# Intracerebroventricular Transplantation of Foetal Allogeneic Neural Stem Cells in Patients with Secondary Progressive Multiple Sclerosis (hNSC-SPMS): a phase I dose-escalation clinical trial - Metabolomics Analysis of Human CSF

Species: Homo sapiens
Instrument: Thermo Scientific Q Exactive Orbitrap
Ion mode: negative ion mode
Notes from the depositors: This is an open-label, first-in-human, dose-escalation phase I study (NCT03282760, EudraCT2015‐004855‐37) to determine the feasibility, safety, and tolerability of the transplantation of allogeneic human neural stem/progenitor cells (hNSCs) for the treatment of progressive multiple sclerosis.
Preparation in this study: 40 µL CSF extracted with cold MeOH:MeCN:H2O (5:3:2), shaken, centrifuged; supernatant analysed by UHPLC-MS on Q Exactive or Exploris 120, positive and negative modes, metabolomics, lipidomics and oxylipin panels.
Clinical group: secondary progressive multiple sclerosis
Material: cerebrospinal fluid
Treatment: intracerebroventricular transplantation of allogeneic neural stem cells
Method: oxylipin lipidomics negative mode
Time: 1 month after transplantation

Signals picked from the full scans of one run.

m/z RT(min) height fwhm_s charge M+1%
282.0599 0.88 1.0e5 1 - -
123.9009 0.88 1.0e5 38 - -
313.0526 0.88 9.5e4 2 - -
207.9226 0.88 9.5e4 12 - -
467.9585 0.88 9.4e4 2 - -
257.0770 0.88 9.4e4 2 - -
202.0725 0.88 9.1e4 6 - -
180.9168 0.88 8.9e4 3 - -
208.9830 0.88 8.7e4 3 - -
187.9906 0.88 8.7e4 1 - -
448.9932 0.88 8.5e4 3 - -
235.9736 0.88 8.3e4 2 - -
232.9758 0.88 8.1e4 1 - -
269.9422 0.88 8.0e4 2 - -
537.8816 0.88 7.3e4 3 - -
311.9556 0.88 7.3e4 2 - -
325.0656 0.88 7.0e4 2 - -
142.0500 0.88 6.9e4 2 - -
104.9268 0.88 6.7e4 34 - -
381.0398 0.88 6.7e4 2 - -
201.9929 0.88 6.6e4 2 - -
294.9398 0.88 6.5e4 2 - -
252.9799 0.88 6.4e4 3 - -
173.9619 0.88 6.3e4 2 - -
257.9001 0.88 6.2e4 10 - -
382.9745 0.88 6.1e4 3 - -
353.9501 0.88 6.0e4 2 - -
261.0416 0.88 5.9e4 1 - -
332.9611 0.88 5.9e4 4 - -
166.9485 0.88 5.9e4 4 - -
263.0091 0.88 5.9e4 1 - -
169.0611 0.88 5.8e4 26 - -
205.0349 0.88 5.7e4 2 - -
191.2950 0.88 5.5e4 2 - -
144.0657 0.88 5.5e4 3 - -
136.8622 0.88 5.0e4 7 - -
237.0074 0.88 4.9e4 4 - -
143.9506 0.88 4.4e4 6 - -
432.1262 0.88 4.4e4 1 - -
363.8809 0.88 4.3e4 20 - -
341.9084 0.88 4.2e4 2 - -
116.0342 0.88 4.0e4 8 - -
546.8292 0.88 3.6e4 4 - -
332.9513 0.88 3.5e4 6 - -
302.8981 0.88 3.5e4 10 - -
114.0185 0.88 3.5e4 68 - -
234.9838 0.88 3.1e4 12 - -
144.9664 0.88 3.0e4 4 - -
267.9446 0.88 3.0e4 3 - -
413.9040 0.89 2.5e5 3 1 13
130.0863 0.89 2.2e5 3 - -
369.9609 0.89 1.4e5 3 - -
107.0238 0.89 1.1e5 64 - -
258.9969 0.89 1.1e5 2 - -
292.9427 0.89 1.1e5 2 - -
137.0347 0.89 1.0e5 22 - -
171.9461 0.89 9.9e4 3 - -
139.0503 0.89 9.7e4 24 - -
154.0613 0.89 9.5e4 22 - -
166.0614 0.89 9.5e4 21 - -
222.0302 0.89 9.5e4 3 - -
316.9559 0.89 9.0e4 2 - -
371.0107 0.89 8.3e4 2 - -
326.9839 0.89 8.0e4 3 - -
510.8521 0.89 7.9e4 9 - -
232.0591 0.89 7.9e4 3 - -
471.8625 0.89 7.7e4 3 - -
347.9788 0.89 7.5e4 3 - -
250.9756 0.89 6.7e4 5 - -
423.9328 0.89 6.4e4 9 - -
217.8834 0.89 5.7e4 8 - -
155.9506 0.89 5.7e4 6 - -
318.9527 0.89 5.5e4 2 - -
253.8609 0.89 5.4e4 4 - -
269.0881 0.89 5.4e4 2 - -
227.9048 0.89 5.4e4 3 - -
192.9169 0.89 5.3e4 7 - -
473.8595 0.89 5.1e4 3 - -
134.0461 0.89 4.5e4 93 - -
427.9198 0.89 4.4e4 2 - -
110.0235 0.89 4.3e4 65 - -
259.9992 0.89 4.0e4 7 - -
262.9005 0.89 3.9e4 3 - -
304.8987 0.89 3.8e4 4 - -
148.9668 0.89 3.8e4 2 - -
217.0726 0.89 3.8e4 9 - -
139.0159 0.89 3.6e4 7 - -
568.8111 0.89 3.1e4 2 - -
199.0221 0.89 3.1e4 1 - -
162.9950 0.89 1.1e5 3 - -
180.9203 0.89 7.5e4 4 - -
204.9412 0.89 7.3e4 3 - -
322.8564 0.89 7.1e4 3 - -
177.0220 0.89 7.1e4 2 - -
198.9243 0.89 6.8e4 4 - -
192.9355 0.89 4.9e4 4 - -
320.8594 0.89 4.8e4 3 - -
121.8964 0.89 4.5e4 4 - -
206.9383 0.89 4.3e4 3 - -
217.8951 0.89 4.0e4 2 - -
264.8976 0.89 4.0e4 3 - -
182.9163 0.89 3.5e4 3 - -
488.8701 0.89 3.4e4 13 - -
324.8534 0.89 3.3e4 3 - -
205.0172 0.89 3.3e4 5 - -
209.9199 0.89 2.6e4 8 - -
181.9181 0.90 1.7e5 4 - -
138.0662 0.90 8.5e4 67 - -
178.0616 0.90 7.0e4 10 - -
113.0344 0.90 6.4e4 63 - -
243.0847 0.90 6.4e4 7 - -
183.9152 0.90 6.1e4 4 - -
155.0454 0.90 4.6e4 10 - -
330.8884 0.90 3.5e4 3 - -
125.8914 0.90 3.5e4 11 - -
179.9025 0.90 3.4e4 4 - -
162.8416 0.91 2.0e5 4 - -
152.0457 0.91 8.1e4 10 - -
120.8984 0.91 4.3e4 8 - -
305.8961 0.91 3.9e4 6 - -
282.9583 0.91 3.7e4 7 - -
195.9339 0.91 3.5e4 3 - -
168.8316 0.91 3.2e4 2 - -
137.0458 0.91 3.1e4 5 - -
140.0109 0.91 2.8e4 15 - -
125.0345 0.91 1.6e5 64 - -
171.0267 0.91 1.1e5 130 - -
227.0536 0.91 9.0e4 3 - -
208.9531 0.91 8.1e4 8 - -
149.0460 0.91 7.2e4 23 - -
136.8907 0.91 5.9e4 8 - -
241.9206 0.91 3.7e4 5 - -
176.0460 0.91 3.6e4 7 - -
350.9457 0.91 2.9e4 5 - -
163.0618 0.92 1.7e5 20 - -
134.8936 0.92 1.7e5 8 - -
172.9980 0.92 1.0e5 3 - -
119.0239 0.92 8.3e4 23 - -
164.0458 0.92 7.8e4 7 - -
173.0459 0.92 5.2e4 7 - -
123.0189 0.92 4.9e4 22 - -
130.8675 0.92 4.8e4 9 - -
183.0269 0.92 4.2e4 2 - -
174.9951 0.92 3.9e4 2 - -
292.9871 0.92 3.6e4 11 - -
181.0716 0.92 3.6e4 20 - -
131.8753 0.92 3.1e4 9 - -
148.0507 0.92 2.9e5 25 - -
122.0348 0.92 2.3e5 22 - -
134.0350 0.92 2.3e5 27 - -
121.0396 0.92 1.5e5 67 - -
175.0619 0.92 1.2e5 7 - -
110.0348 0.92 1.2e5 33 - -
131.0351 0.92 1.2e5 4 - -
146.0351 0.92 6.5e4 11 - -
112.0392 0.92 6.2e4 89 - -
127.8725 0.92 5.2e4 11 - -
104.9526 0.92 4.8e4 20 - -
154.8976 0.92 4.2e4 11 - -
219.0885 0.92 4.1e4 30 - -
150.0300 0.92 4.0e4 8 - -
120.0192 0.92 3.8e4 21 - -
142.0401 0.92 3.8e4 29 - -
141.0296 0.92 3.7e4 20 - -
129.8699 0.92 3.7e4 8 - -
228.0891 0.92 3.4e4 8 - -
231.0886 0.92 3.3e4 29 - -
203.0571 0.92 2.9e4 3 - -
228.9029 0.92 2.8e4 7 - -
136.0506 0.93 2.3e5 26 - -
157.0512 0.93 1.0e5 24 - -
160.0509 0.93 9.3e4 12 - -
189.0777 0.93 8.8e4 26 - -
174.0666 0.93 7.9e4 66 - -
108.0191 0.93 6.6e4 65 - -
174.8865 0.93 6.5e4 9 - -
128.8704 0.93 6.2e4 11 - -
129.8782 0.93 4.9e4 11 - -
193.0726 0.93 4.5e4 10 - -
126.0298 0.93 4.4e4 22 - -
191.0566 0.93 4.1e4 6 - -
214.0732 0.93 3.8e4 7 - -
441.9353 0.93 3.6e4 5 - -
190.0729 0.93 3.4e4 20 - -
133.0397 0.94 1.4e5 67 - -
102.9555 0.94 1.1e5 21 - -
140.0456 0.94 8.1e4 25 - -
162.0189 0.94 6.7e4 11 - -
172.0510 0.94 3.7e4 6 - -
170.8701 0.94 3.5e4 10 - -
213.0778 0.94 2.9e4 10 - -
181.0501 0.94 1.4e5 4 - -
177.0108 0.94 1.2e5 7 - -
187.0620 0.94 7.4e4 7 - -
205.0728 0.94 5.0e4 7 - -
216.0889 0.94 4.2e4 11 - -
190.0617 0.94 4.0e4 10 - -
149.0348 0.94 3.7e4 15 - -
158.0352 0.94 3.1e4 4 - -
196.0724 0.94 2.5e4 3 - -
145.0512 0.95 1.4e5 7 - -
162.0665 0.95 1.3e5 65 - -
116.0242 0.95 7.4e4 65 - -
180.0772 0.95 7.2e4 65 - -
290.9402 0.95 5.6e4 36 - -
325.8879 0.95 5.0e4 11 - -
209.9497 0.95 4.8e4 6 - -
207.8364 0.95 4.6e4 9 - -
204.0775 0.95 3.6e4 62 - -
128.8770 0.95 3.2e4 9 - -
177.0398 0.95 3.0e4 26 - -
108.0555 0.95 2.6e4 27 - -
131.0351 0.96 1.1e5 4 - -
177.0775 0.96 7.9e4 65 - -
206.9514 0.96 5.9e4 6 - -
361.9946 0.96 5.9e4 6 - -
257.1005 0.96 5.3e4 5 - -
138.0299 0.96 4.3e4 12 - -
112.0504 0.96 4.0e4 64 - -
369.8777 0.96 2.9e4 6 - -
198.0781 0.96 2.9e4 30 - -
170.9436 0.96 2.5e4 8 - -
185.0426 0.96 2.0e5 6 - -
383.9767 0.96 9.9e4 7 - -
118.0399 0.96 8.7e4 65 - -
126.8799 0.96 4.4e4 11 - -
142.0653 0.96 3.8e4 3 - -
150.0551 0.96 2.7e4 86 - -
312.9274 0.97 3.6e4 25 - -
237.0147 0.97 2.8e4 3 - -
245.9469 0.98 1.4e5 39 - -
247.0138 0.98 3.3e4 4 - -
259.9467 0.98 2.8e4 20 - -
180.0661 0.98 2.7e4 2 - -
145.9662 0.98 6.8e4 36 - -
189.9565 0.99 7.0e4 38 - -
189.8539 0.99 2.5e4 11 - -
151.0697 0.99 2.5e4 7 - -
287.9418 1.00 5.0e4 37 - -
341.9084 1.00 4.1e4 33 - -
213.0489 1.00 3.2e4 20 - -
189.8632 1.00 2.3e4 8 - -
280.9895 1.00 1.3e5 22 - -
291.8854 1.00 7.9e4 4 - -
411.9591 1.00 4.3e4 3 - -
139.9070 1.00 4.1e4 43 - -
213.0253 1.00 3.5e4 3 - -
186.8554 1.00 1.9e4 3 - -
167.0194 1.01 1.6e5 4 - -
267.9291 1.01 1.3e5 34 - -
164.9265 1.01 1.2e5 48 - -
180.8990 1.01 5.5e4 35 - -
205.8394 1.01 4.9e4 11 - -
293.8828 1.01 4.7e4 4 - -
150.9880 1.01 3.5e4 4 - -
447.8942 1.01 2.7e4 7 - -
197.9019 1.01 2.5e4 30 - -
137.0234 1.01 2.5e4 7 - -
348.9764 1.01 2.2e4 5 - -
131.0349 1.02 9.2e4 2 - -
136.8935 1.02 5.8e4 23 - -
316.9481 1.02 4.9e4 38 - -
200.9487 1.02 4.8e4 44 - -
136.9088 1.02 4.2e4 46 - -
306.9194 1.02 3.3e4 9 - -
226.9659 1.02 2.6e4 2 - -
254.9170 1.02 2.5e4 4 - -
168.0659 1.02 2.4e4 4 - -
251.1151 1.02 2.0e4 5 - -
357.9245 1.03 1.0e5 35 - -
248.9606 1.03 9.6e4 38 - -
335.9167 1.03 8.8e4 31 - -
225.9155 1.03 5.3e4 34 - -
238.9317 1.03 5.1e4 11 - -
379.9065 1.03 4.6e4 28 - -
156.9585 1.04 4.6e4 34 - -
136.9313 1.04 3.1e4 64 - -
587.9790 1.04 2.1e4 3 - -
158.0814 1.05 6.3e4 5 - -
244.8977 1.05 2.4e4 4 - -
183.8973 1.06 4.9e4 34 - -
212.1039 1.06 2.3e4 7 - -
174.0773 1.06 2.0e4 11 - -
131.0351 1.06 9.8e4 3 - -
328.9043 1.06 2.6e4 6 - -
125.8982 1.08 2.9e4 7 - -
137.8914 1.08 2.4e4 30 - -
139.0158 1.08 2.3e4 5 - -
441.9352 1.08 3.4e4 3 - -
286.9697 1.08 2.7e4 30 - -
246.1249 1.08 2.1e4 5 - -
123.9453 1.08 2.1e4 4 - -
237.0145 1.09 1.0e5 4 - -
209.9496 1.09 1.0e5 4 - -
236.9848 1.09 5.5e4 4 - -
261.9783 1.09 5.3e4 4 - -
315.0600 1.09 4.6e4 3 - -
199.9777 1.09 3.9e4 4 - -
211.9468 1.09 3.9e4 3 - -
287.9665 1.09 3.2e4 3 - -
389.0059 1.09 2.8e4 3 - -
210.9497 1.09 2.8e4 9 - -
310.9895 1.09 2.5e4 2 - -
207.1248 1.09 2.3e4 3 - -
297.2439 1.09 2.0e4 4 - -
383.9766 1.10 2.2e5 4 - -
361.9947 1.10 1.5e5 4 - -
206.9513 1.10 1.2e5 4 - -
243.0848 1.10 1.1e5 4 - -
216.9803 1.10 8.0e4 4 - -
175.9883 1.10 7.3e4 4 - -
219.9786 1.10 7.1e4 4 - -
288.0306 1.10 6.0e4 3 - -
237.0051 1.10 5.9e4 3 - -
259.9991 1.10 5.8e4 4 - -
321.0183 1.10 5.7e4 3 - -
253.0308 1.10 4.9e4 3 - -
451.9642 1.10 4.3e4 3 - -
227.0534 1.10 4.1e4 5 - -
331.0650 1.10 3.9e4 3 - -
207.0251 1.10 3.2e4 3 - -
205.0295 1.10 3.1e4 3 - -
291.0398 1.10 3.0e4 2 - -
325.0884 1.10 2.7e4 2 - -
579.1798 1.10 2.7e4 2 - -
260.1156 1.10 2.3e4 5 - -
238.9818 1.10 2.0e4 2 - -
247.0137 1.10 1.6e5 4 - -
172.9900 1.10 7.8e4 5 - -
188.0824 1.10 7.0e4 67 - -
353.0471 1.10 3.3e4 2 - -
315.0015 1.10 3.3e4 3 - -
318.0047 1.10 3.0e4 2 - -
269.1010 1.10 2.8e4 3 - -
202.0330 1.10 2.6e4 2 - -
179.0708 1.10 2.5e4 23 - -
186.8650 1.10 2.5e4 14 - -
191.0567 1.12 2.6e4 11 - -
141.0547 1.12 2.1e4 15 - -
188.0924 1.12 2.6e4 4 - -
238.1198 1.12 2.2e4 8 - -
131.0432 1.12 2.2e4 4 - -
118.9316 1.12 2.0e4 16 - -
166.0978 1.13 9.6e4 66 - -
273.0919 1.13 2.8e4 4 - -
138.0298 1.13 2.7e4 15 - -
131.0352 1.13 1.3e5 17 - -
339.9197 1.13 4.7e4 55 - -
230.1046 1.13 2.8e4 25 - -
447.8941 1.13 2.4e4 12 - -
228.0889 1.13 2.3e4 9 - -
251.1152 1.13 2.1e4 2 - -
125.8913 1.13 2.0e4 24 - -
156.0658 1.14 3.4e4 68 - -
232.1091 1.14 3.1e4 64 - -
137.0234 1.14 2.4e4 21 - -
125.8987 1.14 2.1e4 2 - -
116.0341 1.14 2.0e4 15 - -
263.1040 1.15 1.3e5 6 - -
169.0862 1.15 2.4e4 29 - -
274.1315 1.15 2.3e4 5 - -
227.0934 1.15 2.3e4 18 - -
256.1206 1.15 2.3e4 10 - -
163.0507 1.15 2.2e4 8 - -
181.0613 1.15 2.2e4 7 - -
214.0733 1.15 2.1e4 5 - -
396.8911 1.15 2.1e4 3 - -
200.0935 1.15 2.2e4 11 - -
171.9460 1.16 2.6e4 15 - -
273.1359 1.16 1.9e4 3 - -
244.9977 1.17 3.2e4 4 - -
190.0617 1.17 2.5e4 13 - -
225.8972 1.17 2.4e4 29 - -
137.0458 1.17 2.1e4 6 - -
172.0510 1.18 2.3e4 15 - -
241.1096 1.18 2.1e4 8 - -
186.9289 1.19 5.6e4 48 - -
251.1152 1.19 2.5e4 6 - -
156.0770 1.19 2.0e4 4 - -
170.0815 1.19 1.9e4 6 - -
151.0697 1.19 2.5e4 52 - -
310.9313 1.19 2.4e4 41 - -
229.1443 1.19 2.1e4 6 - -
237.1357 1.19 2.0e4 8 - -
224.0314 1.20 5.7e4 6 - -
165.0186 1.21 2.1e4 20 - -
125.8987 1.21 2.1e4 10 - -
225.0074 1.21 2.6e5 7 - -
226.0068 1.21 3.4e4 5 - -
210.1245 1.21 3.0e4 67 - -
187.0138 1.23 4.3e4 10 - -
114.9351 1.23 3.9e4 64 - -
241.0693 1.23 3.4e4 11 - -
227.0040 1.23 2.7e4 5 - -
190.9493 1.23 2.2e4 4 - -
231.9675 1.23 2.5e4 16 - -
238.1197 1.24 2.0e4 5 - -
197.0426 1.25 6.8e4 11 - -
254.9266 1.25 4.3e4 43 - -
226.9972 1.25 2.4e4 32 - -
